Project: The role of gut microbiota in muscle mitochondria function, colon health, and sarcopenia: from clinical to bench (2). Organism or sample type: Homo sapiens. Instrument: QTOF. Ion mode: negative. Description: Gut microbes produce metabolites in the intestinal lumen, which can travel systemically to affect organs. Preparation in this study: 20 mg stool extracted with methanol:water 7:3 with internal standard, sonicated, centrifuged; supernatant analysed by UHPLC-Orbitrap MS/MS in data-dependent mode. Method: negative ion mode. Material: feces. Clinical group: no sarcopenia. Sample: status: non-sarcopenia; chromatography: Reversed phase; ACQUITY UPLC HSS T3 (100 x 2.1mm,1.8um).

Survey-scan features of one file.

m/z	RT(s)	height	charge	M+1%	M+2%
391.260	674	1.6e3	1	32	31
555.133	674	7.8e2	-	-	-
112.934	674	3.2e2	-	-	-
114.990	674	3.4e2	-	-	-
786.838	674	3.1e2	-	-	-
249.963	677	4.7e2	-	-	-
153.868	677	3.4e2	-	-	-
190.944	677	3.2e2	-	-	-
364.938	678	8.1e2	-	-	-
305.248	678	8.0e2	-	-	-
155.865	678	3.1e2	-	-	-
114.990	678	3.0e2	-	-	-
982.987	679	1.9e3	1	19	-
174.967	679	4.1e2	-	-	-
253.794	679	3.7e2	-	-	-
146.966	681	4.5e2	-	-	-
339.199	683	4.5e2	-	-	-
770.861	683	4.4e2	-	-	-
650.865	685	5.7e2	-	-	-
61.989	687	1.5e3	-	-	-
362.282	688	5.4e2	-	-	-
389.302	688	4.2e2	-	-	-
284.931	688	6.5e2	-	-	-
500.912	688	5.5e2	-	-	-
499.916	689	5.6e2	-	-	-
786.838	690	3.2e2	-	-	-
159.919	692	3.7e2	-	-	-
469.910	692	3.1e2	-	-	-
236.816	692	2.8e2	-	-	-
258.864	693	5.8e2	-	-	-
113.926	693	3.8e2	-	-	-
355.156	693	1.7e3	1	38	-
216.854	693	4.9e2	-	-	-
138.890	693	3.3e2	-	-	-
101.925	693	2.6e2	-	-	-
255.232	694	1.5e3	1	20	-
529.866	695	6.2e2	-	-	-
768.861	695	4.5e2	-	-	-
457.327	696	5.0e2	-	-	-
112.938	697	3.6e2	-	-	-
786.838	697	3.5e2	-	-	-
197.962	697	2.4e2	-	-	-
113.989	698	1.7e3	-	-	-
103.977	698	2.6e2	-	-	-
114.990	699	3.2e2	-	-	-
340.866	700	7.1e2	-	-	-
174.967	700	4.1e2	-	-	-
393.892	701	1.4e3	-	-	-
100.926	701	1.5e3	-	-	-
494.256	701	6.8e2	-	-	-
118.927	702	1.3e3	-	-	-
160.938	702	6.6e2	-	-	-
394.331	702	5.7e2	-	-	-
115.949	702	3.8e2	-	-	-
84.938	702	6.3e2	-	-	-
325.183	702	6.1e2	-	-	-
204.970	702	5.9e2	-	-	-
463.178	702	3.6e2	-	-	-
785.333	703	9.0e2	1	57	-
481.097	703	8.0e2	-	-	-
585.485	703	7.5e2	-	-	-
311.168	703	6.8e2	-	-	-
563.502	703	5.1e2	-	-	-
199.850	703	4.7e2	-	-	-
214.859	703	4.0e2	-	-	-
348.261	703	3.1e2	-	-	-
563.100	703	1.0e3	1	51	-
465.302	703	6.7e2	-	-	-
363.251	703	6.4e2	-	-	-
97.931	704	5.9e2	-	-	-
339.199	704	5.1e2	-	-	-
83.931	704	3.8e2	-	-	-
347.258	704	1.2e3	-	-	-
101.925	704	4.6e2	-	-	-
86.954	704	2.9e2	-	-	-
447.183	705	3.8e2	-	-	-
366.224	705	2.8e2	-	-	-
317.224	705	3.7e2	-	-	-
363.941	706	9.9e2	-	-	-
612.893	707	4.3e2	-	-	-
243.916	707	3.2e2	-	-	-
325.183	709	3.4e2	-	-	-
379.178	709	1.4e3	-	-	-
226.978	709	7.0e2	-	-	-
485.280	710	2.8e2	-	-	-
393.276	710	1.0e3	-	-	-
457.224	710	5.6e2	-	-	-
268.953	711	8.8e2	-	-	-
469.911	711	3.0e2	-	-	-
514.891	714	1.0e3	-	-	-
234.819	714	3.5e2	-	-	-
634.888	715	5.9e2	-	-	-
307.263	715	4.6e2	-	-	-
520.908	718	9.5e2	-	-	-
269.248	719	6.9e2	-	-	-
955.968	719	2.7e2	-	-	-
110.984	721	9.9e2	-	-	-
983.990	721	2.7e2	-	-	-
325.183	723	3.5e2	-	-	-
103.977	724	1.0e3	-	-	-
60.988	724	5.8e2	-	-	-
114.990	724	4.0e2	-	-	-
201.906	724	1.1e3	-	-	-
197.962	724	9.5e2	-	-	-
97.931	724	5.1e2	-	-	-
485.280	724	5.0e2	-	-	-
84.938	724	4.7e2	-	-	-
366.225	725	8.1e2	-	-	-
394.280	725	6.1e2	-	-	-
118.969	725	6.0e2	-	-	-
527.255	726	1.9e3	-	-	-
101.002	726	1.6e3	-	-	-
609.258	726	1.4e3	-	-	-
639.554	726	6.8e2	1	41	-
415.305	726	5.2e2	-	-	-
138.019	726	4.9e2	-	-	-
358.994	726	4.4e2	-	-	-
443.237	726	1.0e3	-	-	-
269.248	726	6.6e2	-	-	-
255.232	727	9.1e2	-	-	-
381.008	727	1.4e3	-	-	-
365.031	727	8.8e2	-	-	-
86.929	727	7.0e2	-	-	-
439.236	728	1.0e3	-	-	-
254.997	728	5.3e2	-	-	-
441.016	728	1.7e3	-	-	-
599.004	728	8.1e2	-	-	-
397.008	728	7.0e2	-	-	-
538.996	728	6.3e2	-	-	-
176.984	728	5.8e2	-	-	-
437.221	728	4.5e2	-	-	-
501.024	729	1.6e3	-	-	-
157.035	729	1.1e3	-	-	-
346.011	729	7.1e2	-	-	-
756.992	729	5.9e2	-	-	-
156.982	729	1.2e3	-	-	-
674.991	729	1.0e3	-	-	-
334.974	729	7.7e2	-	-	-
694.961	729	5.7e2	-	-	-
832.978	729	4.7e2	-	-	-
676.989	729	3.9e2	-	-	-
618.976	729	3.6e2	-	-	-
412.985	729	3.5e2	-	-	-
220.996	730	1.9e3	-	-	-
772.970	730	1.3e3	-	-	-
536.972	730	1.2e3	-	-	-
708.941	730	1.1e3	-	-	-
848.956	730	1.1e3	-	-	-
632.955	730	8.3e2	-	-	-
790.943	730	6.9e2	-	-	-
361.988	730	6.5e2	-	-	-
381.958	730	4.4e2	-	-	-
202.987	730	3.6e2	-	-	-
774.968	730	3.1e2	-	-	-
948.932	730	2.9e2	-	-	-
492.962	730	2.7e2	-	-	-
552.948	730	1.4e3	1	27	48
174.993	730	7.6e2	-	-	-
238.969	730	7.3e2	-	-	-
710.936	730	7.1e2	-	-	-
866.930	730	4.7e2	-	-	-
396.957	730	4.5e2	-	-	-
792.941	730	4.5e2	-	-	-
588.893	730	3.7e2	-	-	-
634.952	730	3.6e2	-	-	-
652.921	730	3.2e2	-	-	-
414.928	731	7.6e2	-	-	-
377.966	731	7.3e2	-	-	-
650.929	731	5.5e2	-	-	-
568.925	731	5.4e2	-	-	-
350.947	731	5.1e2	-	-	-
428.963	731	4.6e2	-	-	-
570.921	731	4.4e2	-	-	-
240.968	731	3.8e2	-	-	-
649.201	731	3.3e2	-	-	-
510.906	731	2.7e2	-	-	-
210.930	731	1.3e3	-	-	-
474.967	731	9.8e2	-	-	-
237.950	731	9.7e2	-	-	-
131.973	731	7.9e2	-	-	-
175.962	731	6.9e2	-	-	-
370.919	731	6.3e2	-	-	-
386.891	731	6.3e2	-	-	-
388.888	731	5.7e2	-	-	-
476.963	731	5.1e2	-	-	-
413.911	731	5.0e2	-	-	-
190.985	731	4.4e2	-	-	-
696.982	731	3.9e2	-	-	-
221.023	731	2.9e2	-	-	-
212.927	732	1.0e3	-	-	-
368.922	732	7.4e2	-	-	-
316.977	732	5.0e2	-	-	-
177.957	732	4.3e2	-	-	-
87.983	732	3.5e2	-	-	-
346.878	732	2.8e2	-	-	-
133.968	732	2.7e2	-	-	-
270.974	732	9.8e2	-	-	-
263.035	732	3.5e2	-	-	-
176.985	733	7.0e2	-	-	-
352.942	733	4.4e2	-	-	-
415.908	733	4.0e2	-	-	-
372.886	733	4.7e2	-	-	-
190.980	733	4.6e2	-	-	-
231.978	733	4.4e2	-	-	-
394.279	734	3.1e2	-	-	-
379.961	734	7.8e2	-	-	-
370.890	734	4.5e2	-	-	-
204.000	735	9.0e2	-	-	-
346.011	735	4.9e2	-	-	-
239.945	735	4.5e2	-	-	-
101.002	735	4.4e2	-	-	-
352.917	736	9.6e2	-	-	-
212.902	736	5.5e2	-	-	-
129.870	736	5.1e2	-	-	-
215.901	736	4.8e2	-	-	-
194.879	736	3.5e2	-	-	-
277.217	736	3.3e2	-	-	-
103.977	737	6.8e2	-	-	-
213.905	737	5.5e2	-	-	-
150.939	737	4.5e2	-	-	-
194.989	737	3.1e2	-	-	-
634.888	737	2.8e2	-	-	-
61.989	737	1.2e3	-	-	-
214.896	737	6.3e2	-	-	-
188.883	737	5.8e2	-	-	-
274.917	737	5.7e2	-	-	-
186.886	737	5.6e2	-	-	-
981.015	737	4.7e2	-	-	-
283.262	737	3.1e2	-	-	-
194.956	738	1.1e3	-	-	-
201.957	738	7.3e2	-	-	-
276.930	738	6.5e2	-	-	-
178.951	738	5.2e2	-	-	-
240.924	738	9.5e2	-	-	-
242.920	738	4.1e2	-	-	-
146.966	739	1.4e3	-	-	-
206.974	739	3.8e2	-	-	-
147.861	739	4.4e2	-	-	-
159.940	739	3.8e2	-	-	-
193.854	739	3.3e2	-	-	-
191.858	740	1.2e3	-	-	-
145.865	740	1.1e3	-	-	-
141.936	740	6.1e2	-	-	-
172.830	740	5.1e2	-	-	-
148.968	740	4.9e2	-	-	-
170.833	740	4.5e2	-	-	-
168.835	740	4.3e2	-	-	-
218.875	740	4.1e2	-	-	-
177.913	740	9.1e2	-	-	-
189.861	740	8.8e2	-	-	-
216.880	740	6.5e2	-	-	-
179.910	740	4.4e2	-	-	-
650.864	740	2.4e2	-	-	-
136.892	741	1.3e3	-	-	-
134.868	741	6.0e2	-	-	-
245.895	741	4.0e2	-	-	-
170.910	741	5.4e2	-	-	-
135.896	741	5.0e2	-	-	-
168.913	742	1.1e3	-	-	-
166.835	742	1.0e3	-	-	-
94.981	742	6.7e2	-	-	-
157.863	742	5.3e2	-	-	-
957.965	742	3.3e2	-	-	-
193.816	742	1.3e3	-	-	-
955.968	742	1.0e3	-	-	-
190.853	742	9.8e2	-	-	-
158.847	742	7.9e2	-	-	-
171.889	742	7.7e2	-	-	-
144.869	742	6.3e2	-	-	-
172.882	742	5.5e2	-	-	-
146.866	742	5.4e2	-	-	-
196.811	742	4.8e2	-	-	-
192.850	742	3.8e2	-	-	-
163.839	742	3.2e2	-	-	-
216.853	743	7.5e2	-	-	-
173.886	743	5.8e2	-	-	-
92.929	743	5.1e2	-	-	-
182.930	743	4.3e2	-	-	-
250.874	743	4.0e2	-	-	-
94.926	743	3.8e2	-	-	-
295.737	743	2.3e2	-	-	-
97.932	743	8.2e2	-	-	-
241.793	743	8.0e2	-	-	-
208.825	743	4.9e2	-	-	-
161.842	743	3.9e2	-	-	-
256.846	743	3.8e2	-	-	-
277.769	743	2.8e2	-	-	-
294.853	744	2.6e2	-	-	-
243.791	744	5.3e2	-	-	-
199.851	744	4.0e2	-	-	-
254.855	744	3.7e2	-	-	-
222.952	745	1.3e3	-	-	-
198.907	745	1.1e3	-	-	-
280.866	745	4.8e2	-	-	-
197.930	745	4.4e2	-	-	-
277.891	745	4.3e2	-	-	-
983.990	745	3.5e2	-	-	-
225.926	745	1.9e3	-	-	-
245.895	745	1.1e3	-	-	-
83.932	745	4.6e2	-	-	-
218.873	745	4.6e2	-	-	-
134.867	745	4.3e2	-	-	-
201.905	745	4.2e2	-	-	-
253.846	745	4.0e2	-	-	-
161.914	745	3.7e2	-	-	-
214.896	745	2.6e2	-	-	-
217.870	746	5.1e2	-	-	-
217.853	746	3.7e2	-	-	-
141.937	746	4.1e2	-	-	-
981.015	746	3.0e2	-	-	-
201.835	747	5.3e2	-	-	-
115.921	747	5.2e2	-	-	-
118.902	747	3.4e2	-	-	-
232.874	747	3.2e2	-	-	-
259.816	747	8.0e2	-	-	-
173.013	747	3.0e2	-	-	-
179.910	748	3.7e2	-	-	-
178.951	749	4.6e2	-	-	-
148.967	749	4.5e2	-	-	-
280.866	750	3.2e2	-	-	-
277.216	750	3.0e2	-	-	-
141.017	750	5.4e2	-	-	-
119.947	751	4.7e2	-	-	-
179.841	752	9.7e2	-	-	-
61.989	753	5.6e2	-	-	-
146.966	754	1.3e3	-	-	-
200.904	754	3.8e2	-	-	-
181.839	755	3.6e2	-	-	-
255.860	755	2.9e2	-	-	-
143.865	756	1.6e3	-	-	-
92.928	756	3.7e2	-	-	-
125.874	756	1.0e3	-	-	-
297.732	756	3.1e2	-	-	-
177.845	757	9.1e2	-	-	-
223.848	757	8.4e2	-	-	-
127.871	757	6.5e2	-	-	-
122.894	757	4.9e2	-	-	-
249.978	757	4.3e2	-	-	-
189.957	757	3.4e2	-	-	-
197.903	760	1.4e3	-	-	-
257.923	760	5.3e2	-	-	-
143.915	760	3.9e2	-	-	-
181.937	760	3.6e2	-	-	-
983.990	760	3.5e2	-	-	-
352.823	761	1.0e3	-	-	-
196.885	761	5.9e2	-	-	-
118.942	761	4.7e2	-	-	-
450.789	762	4.3e2	-	-	-
249.845	762	3.5e2	-	-	-
488.738	762	2.8e2	-	-	-
179.882	762	1.1e3	-	-	-
196.925	762	3.9e2	-	-	-
243.845	763	6.5e2	-	-	-
374.805	763	6.2e2	-	-	-
336.857	763	5.8e2	-	-	-
466.759	763	3.1e2	-	-	-
368.790	763	5.9e2	-	-	-
346.814	763	4.4e2	-	-	-
113.989	763	3.6e2	-	-	-
254.856	764	2.0e3	-	-	-
330.842	764	1.8e3	-	-	-
270.829	764	9.3e2	-	-	-
178.963	764	5.7e2	-	-	-
384.760	764	5.4e2	-	-	-
163.888	764	3.3e2	-	-	-
209.903	764	2.9e2	-	-	-
178.951	764	1.2e3	-	-	-
150.938	764	8.0e2	-	-	-
87.926	764	4.4e2	-	-	-
276.917	764	2.7e2	-	-	-
250.846	765	3.9e2	-	-	-
183.877	765	3.9e2	-	-	-
234.871	765	3.3e2	-	-	-
162.893	765	3.2e2	-	-	-
218.905	765	4.5e2	-	-	-
1036.992	765	3.2e2	-	-	-
115.921	766	4.8e2	-	-	-
168.911	766	4.5e2	-	-	-
238.889	766	8.0e2	-	-	-
367.788	766	6.1e2	-	-	-
218.886	766	5.0e2	-	-	-
514.891	766	3.3e2	-	-	-
81.954	767	1.5e3	-	-	-
314.874	767	6.2e2	-	-	-
152.918	767	5.2e2	-	-	-
245.843	767	4.6e2	-	-	-
389.769	767	6.7e2	-	-	-
272.828	767	3.8e2	-	-	-
80.957	767	3.3e2	-	-	-
332.836	767	3.1e2	-	-	-
329.841	768	6.8e2	-	-	-
118.942	768	3.4e2	-	-	-
345.808	768	3.0e2	-	-	-
95.952	768	3.3e2	-	-	-
254.949	769	1.8e3	-	-	-
390.772	769	4.1e2	-	-	-
216.860	769	2.8e2	-	-	-
151.887	770	1.7e3	-	-	-
199.762	770	3.5e2	-	-	-
167.882	771	1.6e3	-	-	-
